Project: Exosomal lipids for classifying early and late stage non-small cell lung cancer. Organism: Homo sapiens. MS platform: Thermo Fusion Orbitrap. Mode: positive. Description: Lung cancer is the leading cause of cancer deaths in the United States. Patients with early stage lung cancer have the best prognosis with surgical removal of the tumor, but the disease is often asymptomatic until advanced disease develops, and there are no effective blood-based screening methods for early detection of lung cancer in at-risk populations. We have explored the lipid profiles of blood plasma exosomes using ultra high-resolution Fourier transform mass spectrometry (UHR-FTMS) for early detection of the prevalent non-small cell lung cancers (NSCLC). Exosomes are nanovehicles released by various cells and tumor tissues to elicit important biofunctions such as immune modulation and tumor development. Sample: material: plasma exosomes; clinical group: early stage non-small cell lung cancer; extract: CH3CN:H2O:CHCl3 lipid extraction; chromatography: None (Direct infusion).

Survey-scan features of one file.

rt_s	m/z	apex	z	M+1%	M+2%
42	458.348	4.5e6	1	27	-
42	635.456	3.5e6	-	-	-
42	547.403	3.2e6	-	-	-
42	353.136	2.4e6	1	17	-
42	503.377	2.2e6	1	13	-
42	371.146	2.0e6	1	20	-
42	419.316	1.7e6	1	25	-
42	767.535	1.4e6	1	15	-
42	414.321	1.3e6	1	20	-
42	427.378	1.2e6	-	-	-
42	574.395	7.4e5	1	27	-
42	560.416	7.3e5	-	-	-
42	811.561	7.3e5	-	-	-
42	441.298	7.1e5	1	33	-
42	618.421	7.1e5	1	34	-
42	449.360	6.8e5	-	-	-
42	391.284	6.2e5	1	23	-
42	530.369	6.1e5	-	-	-
42	662.448	5.9e5	-	-	-
42	726.573	5.9e5	-	-	-
42	706.474	5.6e5	1	36	-
42	635.411	5.4e5	1	34	20
42	447.347	5.1e5	1	27	-
42	682.546	4.9e5	1	35	-
42	679.438	4.6e5	-	-	-
42	591.385	4.5e5	1	30	-
42	486.343	4.4e5	1	30	-
42	638.520	4.2e5	-	-	-
42	402.228	3.8e5	-	-	-
42	604.406	3.8e5	1	32	-
42	683.283	3.7e5	1	45	-
42	723.464	3.6e5	1	41	-
42	580.291	3.6e5	1	35	-
42	560.379	3.4e5	-	-	-
42	472.363	3.4e5	-	-	-
42	874.786	3.3e5	-	-	-
42	750.500	3.3e5	-	-	-
42	389.113	3.2e5	-	-	-
42	648.432	3.2e5	-	-	-
42	445.408	3.0e5	-	-	-
42	692.458	3.0e5	1	35	-
42	413.266	3.0e5	-	-	-
42	436.810	3.0e5	-	-	-
42	442.316	2.8e5	-	-	-
42	767.490	2.8e5	-	-	-
42	609.376	2.7e5	1	49	-
42	516.353	2.5e5	-	-	-
42	472.327	2.4e5	-	-	-
42	469.329	2.4e5	-	-	-
42	736.484	2.4e5	-	-	-
42	441.321	2.3e5	-	-	-
42	514.483	2.3e5	-	-	-
42	688.521	2.2e5	-	-	-
42	540.447	2.2e5	-	-	-
42	397.295	2.2e5	-	-	-
42	605.445	2.2e5	-	-	-
42	433.331	2.2e5	-	-	-
42	794.526	2.1e5	-	-	-
42	665.272	2.0e5	-	-	-
42	414.797	2.0e5	-	-	-
42	550.468	2.0e5	-	-	-
42	480.837	1.9e5	-	-	-
42	758.222	1.9e5	-	-	-
42	533.454	1.8e5	-	-	-
42	662.411	1.8e5	-	-	-
42	706.437	1.8e5	-	-	-
42	485.204	1.8e5	-	-	-
42	399.347	1.8e5	-	-	-
42	399.141	1.7e5	-	-	-
42	780.510	1.7e5	-	-	-
42	370.295	1.7e5	-	-	-
42	570.421	1.6e5	-	-	-
42	636.395	1.5e5	-	-	-
42	416.249	1.5e5	-	-	-
42	811.516	1.5e5	-	-	-
42	428.301	1.5e5	-	-	-
42	526.395	1.5e5	-	-	-
42	485.347	1.5e5	-	-	-
42	592.369	1.5e5	-	-	-
42	716.552	1.5e5	-	-	-
42	496.421	1.5e5	-	-	-
42	487.201	1.5e5	-	-	-
42	574.359	1.4e5	-	-	-
42	750.464	1.4e5	-	-	-
42	511.472	1.4e5	-	-	-
42	832.241	1.4e5	-	-	-
42	598.314	1.4e5	-	-	-
42	442.184	1.4e5	-	-	-
42	575.238	1.4e5	-	-	-
42	497.457	1.3e5	-	-	-
42	703.323	1.3e5	-	-	-
42	680.422	1.3e5	-	-	-
42	746.354	1.3e5	-	-	-
42	557.445	1.3e5	-	-	-
42	460.275	1.2e5	-	-	-
42	838.552	1.2e5	-	-	-
42	549.209	1.1e5	-	-	-
42	824.573	1.1e5	-	-	-
42	391.110	1.1e5	-	-	-
42	415.198	1.0e5	-	-	-
